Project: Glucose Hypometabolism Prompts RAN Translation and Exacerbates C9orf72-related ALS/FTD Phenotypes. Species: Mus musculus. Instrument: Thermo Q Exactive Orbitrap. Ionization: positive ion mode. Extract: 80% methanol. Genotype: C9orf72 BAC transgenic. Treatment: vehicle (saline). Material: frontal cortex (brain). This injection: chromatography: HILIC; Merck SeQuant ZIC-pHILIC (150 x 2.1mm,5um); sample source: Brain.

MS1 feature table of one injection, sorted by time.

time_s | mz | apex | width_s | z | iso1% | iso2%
635 | 103.086 | 1.2e5 | 24 | - | - | -
635 | 341.077 | 7.2e4 | 7 | - | - | -
635 | 212.148 | 7.2e4 | 30 | - | - | -
635 | 194.102 | 4.1e4 | 21 | - | - | -
635 | 136.086 | 3.6e4 | 21 | - | - | -
635 | 206.113 | 3.6e4 | 10 | - | - | -
635 | 216.086 | 3.5e4 | 10 | - | - | -
635 | 114.060 | 3.4e4 | 10 | - | - | -
635 | 125.090 | 3.1e4 | 17 | - | - | -
636 | 438.200 | 3.0e5 | 10 | 1 | 15 | -
636 | 442.168 | 9.3e4 | 7 | - | - | -
636 | 362.131 | 6.2e4 | 10 | - | - | -
636 | 301.186 | 6.1e4 | 7 | - | - | -
636 | 272.170 | 5.6e4 | 13 | - | - | -
636 | 265.069 | 5.6e4 | 12 | - | - | -
636 | 120.101 | 4.9e4 | 15 | - | - | -
636 | 163.071 | 4.6e4 | 9 | - | - | -
636 | 113.090 | 4.2e4 | 27 | - | - | -
636 | 164.128 | 4.0e4 | 6 | - | - | -
636 | 204.122 | 4.0e4 | 21 | - | - | -
636 | 170.081 | 3.8e4 | 13 | - | - | -
636 | 610.181 | 3.8e4 | 11 | - | - | -
636 | 220.081 | 3.7e4 | 9 | - | - | -
636 | 257.123 | 3.4e4 | 10 | - | - | -
636 | 89.071 | 2.9e4 | 18 | - | - | -
636 | 195.087 | 2.7e4 | 13 | - | - | -
637 | 170.092 | 2.3e5 | 34 | - | - | -
637 | 234.076 | 1.9e5 | 16 | - | - | -
637 | 427.149 | 1.7e5 | 7 | - | - | -
637 | 206.077 | 1.4e5 | 30 | - | - | -
637 | 320.036 | 1.4e5 | 15 | - | - | -
637 | 173.020 | 7.7e4 | 11 | - | - | -
637 | 218.149 | 7.3e4 | 11 | - | - | -
637 | 288.118 | 6.9e4 | 13 | - | - | -
637 | 298.095 | 6.4e4 | 15 | - | - | -
637 | 578.113 | 6.2e4 | 9 | - | - | -
637 | 136.112 | 5.1e4 | 16 | - | - | -
637 | 556.131 | 5.1e4 | 5 | - | - | -
637 | 323.143 | 5.0e4 | 11 | - | - | -
637 | 138.066 | 4.3e4 | 16 | - | - | -
637 | 230.139 | 4.0e4 | 12 | - | - | -
637 | 276.165 | 3.9e4 | 9 | - | - | -
637 | 350.119 | 3.8e4 | 18 | - | - | -
637 | 143.117 | 2.9e4 | 9 | - | - | -
637 | 223.058 | 2.7e4 | 12 | - | - | -
638 | 453.099 | 1.7e5 | 9 | - | - | -
638 | 254.018 | 9.9e4 | 10 | - | - | -
638 | 104.067 | 9.9e4 | 9 | - | - | -
638 | 217.060 | 6.5e4 | 11 | - | - | -
638 | 132.065 | 6.2e4 | 27 | - | - | -
638 | 646.172 | 5.5e4 | 5 | - | - | -
638 | 82.048 | 4.7e4 | 23 | - | - | -
638 | 329.004 | 3.9e4 | 12 | - | - | -
638 | 251.184 | 3.7e4 | 11 | - | - | -
638 | 401.212 | 3.3e4 | 9 | - | - | -
638 | 183.061 | 2.8e4 | 16 | - | - | -
640 | 130.086 | 2.0e5 | 76 | - | - | -
640 | 185.164 | 1.3e5 | 440 | - | - | -
640 | 402.142 | 9.6e4 | 17 | - | - | -
640 | 158.117 | 8.5e4 | 25 | - | - | -
640 | 155.081 | 6.7e4 | 24 | - | - | -
640 | 150.076 | 6.3e4 | 11 | - | - | -
640 | 172.133 | 4.8e4 | 16 | - | - | -
640 | 319.039 | 4.5e4 | 9 | - | - | -
640 | 157.097 | 4.3e4 | 29 | - | - | -
640 | 185.032 | 4.0e4 | 19 | - | - | -
640 | 156.101 | 3.7e4 | 16 | - | - | -
640 | 385.040 | 3.5e4 | 9 | - | - | -
640 | 153.076 | 3.5e4 | 11 | - | - | -
640 | 475.081 | 3.4e4 | 5 | - | - | -
640 | 289.034 | 3.4e4 | 15 | - | - | -
640 | 145.133 | 2.9e4 | 17 | - | - | -
641 | 175.107 | 2.1e5 | 29 | - | - | -
641 | 229.227 | 2.0e5 | 472 | - | - | -
641 | 260.026 | 1.5e5 | 11 | - | - | -
641 | 166.097 | 1.2e5 | 28 | - | - | -
641 | 195.002 | 1.1e5 | 12 | - | - | -
641 | 294.039 | 1.1e5 | 11 | - | - | -
641 | 250.092 | 1.0e5 | 16 | - | - | -
641 | 241.049 | 1.0e5 | 27 | - | - | -
641 | 164.091 | 9.2e4 | 16 | - | - | -
641 | 119.089 | 9.1e4 | 33 | - | - | -
641 | 473.118 | 8.7e4 | 10 | - | - | -
641 | 205.060 | 7.6e4 | 11 | - | - | -
641 | 342.017 | 4.9e4 | 7 | - | - | -
641 | 250.050 | 4.7e4 | 13 | - | - | -
641 | 84.081 | 4.5e4 | 37 | - | - | -
641 | 225.071 | 4.5e4 | 22 | - | - | -
641 | 383.216 | 4.3e4 | 16 | - | - | -
641 | 216.079 | 4.0e4 | 10 | - | - | -
641 | 158.164 | 3.6e4 | 15 | - | - | -
641 | 231.133 | 3.5e4 | 10 | - | - | -
641 | 214.144 | 2.8e4 | 10 | - | - | -
642 | 222.054 | 2.7e5 | 52 | - | - | -
642 | 168.122 | 1.4e5 | 53 | - | - | -
642 | 231.064 | 1.2e5 | 13 | - | - | -
642 | 303.050 | 1.1e5 | 7 | - | - | -
642 | 270.107 | 1.0e5 | 10 | - | - | -
642 | 365.104 | 5.7e4 | 7 | - | - | -
642 | 169.097 | 5.3e4 | 23 | - | - | -
642 | 213.123 | 4.6e4 | 18 | - | - | -
642 | 360.148 | 4.5e4 | 30 | - | - | -
642 | 156.065 | 4.1e4 | 9 | - | - | -
642 | 236.112 | 3.8e4 | 9 | - | - | -
642 | 133.082 | 3.0e4 | 13 | - | - | -
642 | 108.068 | 2.6e4 | 25 | - | - | -
643 | 260.134 | 7.9e4 | 8 | - | - | -
643 | 99.055 | 7.8e4 | 47 | - | - | -
643 | 128.081 | 6.5e4 | 22 | - | - | -
643 | 318.176 | 5.4e4 | 10 | - | - | -
643 | 456.184 | 5.2e4 | 6 | - | - | -
643 | 228.195 | 5.1e4 | 13 | - | - | -
643 | 120.055 | 4.9e4 | 24 | - | - | -
643 | 389.176 | 4.8e4 | 9 | - | - | -
643 | 164.143 | 4.8e4 | 17 | - | - | -
643 | 207.158 | 4.1e4 | 18 | - | - | -
643 | 185.114 | 3.8e4 | 9 | - | - | -
643 | 316.149 | 3.5e4 | 11 | - | - | -
643 | 215.093 | 3.3e4 | 15 | - | - | -
643 | 173.164 | 1.9e4 | 9 | - | - | -
644 | 263.110 | 3.4e5 | 8 | - | - | -
644 | 157.073 | 3.1e5 | 11 | - | - | -
644 | 198.084 | 2.7e5 | 6 | - | - | -
644 | 163.053 | 2.0e5 | 28 | - | - | -
644 | 252.107 | 1.6e5 | 11 | - | - | -
644 | 207.123 | 1.3e5 | 331 | - | - | -
644 | 146.165 | 1.3e5 | 22 | - | - | -
644 | 370.170 | 1.2e5 | 8 | - | - | -
644 | 150.013 | 1.0e5 | 8 | - | - | -
644 | 186.123 | 9.6e4 | 22 | - | - | -
644 | 239.138 | 9.4e4 | 16 | - | - | -
644 | 132.083 | 7.3e4 | 22 | - | - | -
644 | 139.050 | 6.3e4 | 16 | - | - | -
644 | 150.054 | 6.3e4 | 30 | - | - | -
644 | 167.081 | 5.9e4 | 29 | - | - | -
644 | 184.026 | 5.8e4 | 13 | - | - | -
644 | 193.143 | 5.7e4 | 23 | - | - | -
644 | 285.092 | 5.3e4 | 5 | - | - | -
644 | 481.250 | 5.3e4 | 5 | - | - | -
644 | 252.143 | 5.3e4 | 7 | - | - | -
644 | 180.112 | 5.1e4 | 7 | - | - | -
644 | 262.141 | 5.1e4 | 6 | - | - | -
644 | 343.163 | 4.8e4 | 18 | - | - | -
644 | 213.093 | 4.5e4 | 21 | - | - | -
644 | 125.107 | 4.2e4 | 23 | - | - | -
644 | 178.058 | 4.2e4 | 6 | - | - | -
646 | 349.116 | 3.3e5 | 21 | - | - | -
646 | 88.039 | 2.6e5 | 8 | - | - | -
646 | 121.068 | 2.2e5 | 5 | - | - | -
646 | 268.103 | 2.1e5 | 17 | - | - | -
646 | 113.070 | 1.3e5 | 19 | - | - | -
646 | 350.100 | 1.1e5 | 10 | - | - | -
646 | 172.115 | 1.0e5 | 28 | - | - | -
646 | 179.128 | 9.2e4 | 11 | - | - | -
646 | 138.054 | 9.0e4 | 19 | - | - | -
646 | 214.098 | 8.8e4 | 10 | - | - | -
646 | 563.124 | 8.2e4 | 6 | - | - | -
646 | 142.086 | 5.5e4 | 28 | - | - | -
646 | 189.097 | 5.4e4 | 10 | - | - | -
646 | 126.066 | 4.8e4 | 40 | - | - | -
646 | 279.117 | 4.7e4 | 19 | - | - | -
646 | 214.058 | 4.7e4 | 5 | - | - | -
646 | 257.148 | 4.6e4 | 6 | - | - | -
646 | 140.070 | 4.2e4 | 15 | - | - | -
646 | 107.047 | 4.1e4 | 6 | - | - | -
646 | 140.081 | 2.4e4 | 17 | - | - | -
647 | 504.023 | 1.2e5 | 8 | - | - | -
647 | 356.155 | 1.1e5 | 6 | - | - | -
647 | 166.086 | 1.1e5 | 63 | - | - | -
647 | 715.060 | 9.8e4 | 6 | - | - | -
647 | 392.033 | 9.7e4 | 8 | - | - | -
647 | 406.121 | 9.4e4 | 7 | - | - | -
647 | 588.190 | 9.3e4 | 11 | - | - | -
647 | 270.147 | 7.5e4 | 19 | - | - | -
647 | 177.099 | 6.2e4 | 6 | - | - | -
647 | 160.096 | 5.7e4 | 11 | - | - | -
647 | 495.064 | 4.7e4 | 5 | - | - | -
647 | 111.068 | 2.2e4 | 11 | - | - | -
647 | 82.052 | 2.2e4 | 10 | - | - | -
648 | 309.128 | 1.8e5 | 10 | - | - | -
648 | 713.064 | 1.7e5 | 7 | - | - | -
648 | 711.066 | 1.3e5 | 7 | - | - | -
648 | 122.027 | 8.7e4 | 10 | - | - | -
648 | 451.046 | 6.6e4 | 5 | - | - | -
649 | 452.042 | 1.9e5 | 12 | - | - | -
649 | 371.054 | 1.1e5 | 14 | - | - | -
649 | 325.105 | 9.5e4 | 11 | - | - | -
649 | 156.138 | 7.0e4 | 22 | - | - | -
649 | 259.113 | 6.9e4 | 13 | - | - | -
649 | 318.201 | 6.8e4 | 11 | - | - | -
650 | 184.055 | 2.3e5 | 12 | - | - | -
650 | 98.983 | 1.9e5 | 5 | - | - | -
650 | 184.048 | 1.4e5 | 14 | - | - | -
650 | 97.027 | 1.2e5 | 7 | - | - | -
650 | 146.081 | 1.0e5 | 6 | - | - | -
650 | 198.010 | 8.3e4 | 8 | - | - | -
650 | 160.060 | 4.3e4 | 13 | - | - | -
650 | 122.060 | 3.9e4 | 16 | - | - | -
652 | 553.117 | 2.7e5 | 12 | - | - | -
652 | 87.016 | 1.3e5 | 13 | - | - | -
652 | 374.065 | 1.1e5 | 6 | - | - | -
652 | 170.096 | 9.5e4 | 42 | - | - | -
652 | 428.107 | 8.6e4 | 10 | - | - | -
652 | 309.052 | 8.3e4 | 6 | - | - | -
652 | 714.200 | 7.2e4 | 10 | - | - | -
653 | 878.195 | 2.1e5 | 8 | - | - | -
653 | 86.096 | 1.8e5 | 53 | - | - | -
653 | 89.059 | 1.2e5 | 23 | - | - | -
653 | 366.023 | 1.1e5 | 6 | - | - | -
653 | 186.184 | 8.4e4 | 24 | - | - | -
653 | 71.072 | 3.6e4 | 8 | - | - | -
654 | 140.010 | 1.9e5 | 14 | - | - | -
654 | 717.112 | 1.3e5 | 8 | - | - | -
654 | 199.180 | 1.0e5 | 47 | - | - | -
654 | 222.028 | 9.4e4 | 14 | - | - | -
654 | 137.065 | 8.8e4 | 19 | - | - | -
654 | 900.176 | 8.2e4 | 8 | - | - | -
655 | 166.026 | 3.9e5 | 12 | - | - | -
655 | 218.113 | 3.8e5 | 17 | - | - | -
655 | 541.145 | 1.1e5 | 6 | - | - | -
656 | 415.193 | 7.0e4 | 6 | - | - | -
656 | 228.195 | 6.6e4 | 11 | - | - | -
656 | 389.120 | 3.3e4 | 11 | - | - | -
658 | 339.107 | 1.8e5 | 7 | - | - | -
658 | 233.125 | 1.0e5 | 8 | - | - | -
658 | 164.143 | 4.6e4 | 14 | - | - | -
658 | 161.117 | 2.7e4 | 13 | - | - | -
658 | 140.070 | 2.5e4 | 11 | - | - | -
659 | 215.102 | 2.5e5 | 11 | - | - | -
659 | 677.133 | 1.2e5 | 10 | - | - | -
659 | 115.094 | 1.1e5 | 17 | - | - | -
659 | 145.097 | 5.9e4 | 10 | - | - | -
659 | 173.128 | 5.7e4 | 22 | - | - | -
659 | 329.004 | 3.3e4 | 20 | - | - | -
660 | 175.082 | 3.6e5 | 11 | - | - | -
660 | 156.041 | 2.4e5 | 14 | - | - | -
660 | 336.138 | 2.3e5 | 11 | - | - | -
660 | 233.112 | 1.6e5 | 11 | - | - | -
660 | 184.091 | 1.3e5 | 11 | - | - | -
660 | 144.138 | 6.4e4 | 14 | - | - | -
660 | 172.169 | 6.1e4 | 7 | - | - | -
660 | 157.133 | 4.3e4 | 12 | - | - | -
660 | 425.042 | 4.2e4 | 13 | - | - | -
660 | 383.216 | 2.7e4 | 10 | - | - | -
660 | 132.065 | 2.7e4 | 11 | - | - | -
661 | 655.151 | 4.0e5 | 11 | 1 | 24 | -
661 | 219.097 | 2.9e5 | 16 | - | - | -
661 | 206.151 | 7.2e4 | 13 | - | - | -
661 | 134.081 | 6.8e4 | 7 | - | - | -
661 | 514.140 | 6.5e4 | 10 | - | - | -
661 | 213.123 | 6.2e4 | 8 | - | - | -
661 | 132.082 | 5.6e4 | 13 | - | - | -
661 | 156.101 | 5.0e4 | 18 | - | - | -
661 | 126.091 | 4.7e4 | 12 | - | - | -
661 | 129.102 | 2.6e4 | 12 | - | - | -
661 | 84.057 | 2.4e4 | 12 | - | - | -
662 | 290.079 | 2.8e5 | 19 | - | - | -
662 | 76.075 | 1.3e5 | 19 | - | - | -
662 | 308.055 | 1.0e5 | 7 | - | - | -
662 | 172.152 | 1.0e5 | 55 | - | - | -
662 | 389.344 | 9.5e4 | 24 | - | - | -
662 | 155.117 | 6.6e4 | 18 | - | - | -
662 | 138.054 | 6.1e4 | 12 | - | - | -
662 | 168.065 | 5.0e4 | 8 | - | - | -
662 | 160.096 | 5.0e4 | 6 | - | - | -
662 | 118.061 | 4.8e4 | 6 | - | - | -
662 | 97.076 | 4.7e4 | 12 | - | - | -
662 | 181.043 | 4.6e4 | 12 | - | - | -
662 | 140.001 | 2.6e4 | 12 | - | - | -
662 | 134.071 | 2.4e4 | 12 | - | - | -
664 | 77.021 | 2.2e5 | 14 | - | - | -
664 | 127.086 | 6.5e4 | 11 | - | - | -
664 | 536.163 | 6.2e4 | 17 | - | - | -
664 | 270.099 | 5.9e4 | 6 | - | - | -
664 | 327.007 | 5.7e4 | 13 | - | - | -
664 | 798.236 | 5.7e4 | 7 | - | - | -
664 | 117.065 | 4.6e4 | 10 | - | - | -
664 | 153.102 | 2.6e4 | 10 | - | - | -
664 | 130.122 | 1.9e4 | 8 | - | - | -
665 | 162.021 | 1.7e5 | 13 | - | - | -
665 | 76.021 | 1.4e5 | 12 | - | - | -
665 | 366.143 | 1.4e5 | 11 | - | - | -
665 | 391.282 | 1.0e5 | 55 | - | - | -
665 | 123.091 | 5.2e4 | 14 | - | - | -
665 | 176.091 | 4.8e4 | 8 | - | - | -
665 | 157.097 | 2.7e4 | 12 | - | - | -
665 | 653.123 | 2.7e4 | 7 | - | - | -
665 | 116.016 | 2.6e4 | 6 | - | - | -
665 | 77.272 | 2.1e4 | 8 | - | - | -
666 | 259.113 | 5.4e4 | 12 | - | - | -
666 | 252.143 | 5.2e4 | 17 | - | - | -
666 | 76.020 | 4.8e4 | 12 | - | - | -
666 | 169.097 | 4.4e4 | 14 | - | - | -
666 | 120.101 | 4.4e4 | 15 | - | - | -
666 | 304.174 | 4.2e4 | 19 | - | - | -
666 | 165.137 | 2.6e4 | 6 | - | - | -
666 | 97.039 | 1.9e4 | 6 | - | - | -
667 | 513.137 | 2.2e5 | 17 | - | - | -
667 | 291.064 | 1.6e5 | 13 | - | - | -
667 | 245.058 | 1.4e5 | 13 | - | - | -
667 | 386.067 | 1.2e5 | 10 | - | - | -
667 | 172.115 | 1.0e5 | 16 | - | - | -
667 | 405.196 | 8.2e4 | 7 | - | - | -
667 | 400.242 | 7.3e4 | 12 | - | - | -
667 | 490.223 | 5.4e4 | 7 | - | - | -
667 | 227.060 | 4.9e4 | 13 | - | - | -
667 | 128.081 | 4.7e4 | 7 | - | - | -
667 | 102.066 | 4.3e4 | 11 | - | - | -
667 | 290.267 | 3.7e4 | 13 | - | - | -
667 | 241.153 | 3.7e4 | 12 | - | - | -
667 | 186.033 | 3.1e4 | 11 | - | - | -
667 | 112.075 | 2.9e4 | 11 | - | - | -
668 | 186.123 | 6.8e4 | 7 | - | - | -
668 | 198.168 | 5.8e4 | 13 | - | - | -
668 | 301.051 | 5.3e4 | 5 | - | - | -
668 | 335.062 | 4.8e4 | 8 | - | - | -
670 | 659.136 | 9.8e4 | 7 | - | - | -
670 | 142.032 | 8.4e4 | 12 | - | - | -
670 | 313.113 | 8.2e4 | 8 | - | - | -
670 | 290.170 | 7.8e4 | 6 | - | - | -
670 | 146.165 | 6.6e4 | 6 | - | - | -
670 | 135.055 | 5.0e4 | 8 | - | - | -
671 | 131.033 | 4.0e5 | 5 | - | - | -
671 | 175.071 | 1.5e5 | 10 | - | - | -
671 | 384.149 | 1.0e5 | 12 | - | - | -
671 | 191.102 | 7.9e4 | 9 | - | - | -
671 | 332.077 | 7.8e4 | 22 | - | - | -
671 | 247.128 | 5.9e4 | 5 | - | - | -
671 | 541.159 | 3.2e4 | 8 | - | - | -
672 | 298.955 | 9.1e4 | 12 | - | - | -
673 | 332.067 | 2.1e5 | 17 | - | - | -
673 | 249.107 | 1.8e5 | 11 | - | - | -
673 | 103.062 | 5.6e4 | 8 | - | - | -
674 | 279.154 | 2.6e5 | 24 | - | - | -
674 | 345.104 | 9.3e4 | 8 | - | - | -
674 | 480.112 | 6.1e4 | 9 | - | - | -
674 | 227.033 | 3.4e4 | 14 | - | - | -
674 | 119.060 | 3.1e4 | 19 | - | - | -
675 | 170.042 | 2.7e5 | 14 | - | - | -
675 | 317.082 | 1.2e5 | 9 | - | - | -
675 | 75.031 | 1.1e5 | 6 | - | - | -
675 | 394.148 | 1.0e5 | 8 | - | - | -
675 | 82.065 | 4.8e4 | 12 | - | - | -
677 | 125.071 | 3.9e5 | 33 | - | - | -
677 | 131.047 | 2.4e5 | 9 | - | - | -
677 | 158.096 | 2.1e5 | 633 | - | - | -
677 | 247.093 | 2.0e5 | 26 | - | - | -
677 | 226.037 | 1.7e5 | 17 | - | - | -
677 | 333.059 | 1.6e5 | 8 | - | - | -
677 | 352.053 | 1.6e5 | 24 | - | - | -
677 | 282.117 | 1.6e5 | 13 | - | - | -
677 | 138.091 | 8.4e4 | 13 | - | - | -
678 | 85.028 | 1.6e5 | 11 | - | - | -
678 | 232.081 | 1.3e5 | 8 | - | - | -
678 | 479.130 | 1.1e5 | 9 | - | - | -
678 | 219.995 | 1.1e5 | 14 | - | - | -
678 | 136.075 | 9.5e4 | 377 | - | - | -
678 | 530.269 | 4.7e4 | 12 | - | - | -
679 | 148.012 | 2.8e5 | 13 | - | - | -
679 | 192.023 | 2.6e5 | 17 | - | - | -
679 | 347.228 | 1.6e5 | 9 | - | - | -
679 | 159.157 | 1.3e5 | 27 | - | - | -
679 | 175.107 | 1.1e5 | 12 | - | - | -
679 | 293.083 | 1.0e5 | 13 | - | - | -
679 | 268.060 | 9.0e4 | 9 | - | - | -
679 | 345.083 | 8.0e4 | 4 | - | - | -
679 | 130.039 | 6.8e4 | 9 | - | - | -
680 | 306.128 | 1.1e5 | 9 | - | - | -
680 | 383.037 | 1.1e5 | 11 | - | - | -
680 | 508.109 | 9.0e4 | 12 | - | - | -
680 | 190.090 | 8.0e4 | 17 | - | - | -
681 | 359.147 | 3.6e5 | 20 | - | - | -
681 | 204.086 | 2.9e5 | 8 | - | - | -
681 | 323.100 | 1.6e5 | 23 | - | - | -
681 | 202.122 | 1.3e5 | 376 | - | - | -
683 | 74.096 | 3.9e5 | 22 | - | - | -
683 | 451.166 | 1.7e5 | 11 | - | - | -
683 | 177.039 | 1.0e5 | 6 | - | - | -
683 | 351.138 | 6.2e4 | 6 | - | - | -
683 | 98.060 | 6.1e4 | 17 | - | - | -
683 | 117.102 | 6.0e4 | 14 | - | - | -
683 | 317.094 | 2.8e4 | 6 | - | - | -
683 | 274.068 | 2.7e4 | 8 | - | - | -
684 | 511.095 | 2.9e5 | 12 | 1 | 22 | -
684 | 185.091 | 1.2e5 | 13 | - | - | -
684 | 126.127 | 1.2e5 | 375 | - | - | -
684 | 177.032 | 9.2e4 | 19 | - | - | -
684 | 291.154 | 7.4e4 | 11 | - | - | -
684 | 297.107 | 6.2e4 | 6 | - | - | -
684 | 172.169 | 6.0e4 | 11 | - | - | -
684 | 207.158 | 5.4e4 | 11 | - | - | -
684 | 136.112 | 5.3e4 | 15 | - | - | -
685 | 194.117 | 2.2e5 | 437 | - | - | -
685 | 326.094 | 2.0e5 | 12 | - | - | -
685 | 318.201 | 2.0e5 | 12 | - | - | -
685 | 251.069 | 8.6e4 | 15 | - | - | -
685 | 206.048 | 8.4e4 | 7 | - | - | -
685 | 124.075 | 6.2e4 | 12 | - | - | -
685 | 212.149 | 5.4e4 | 4 | - | - | -
685 | 360.150 | 5.2e4 | 11 | - | - | -
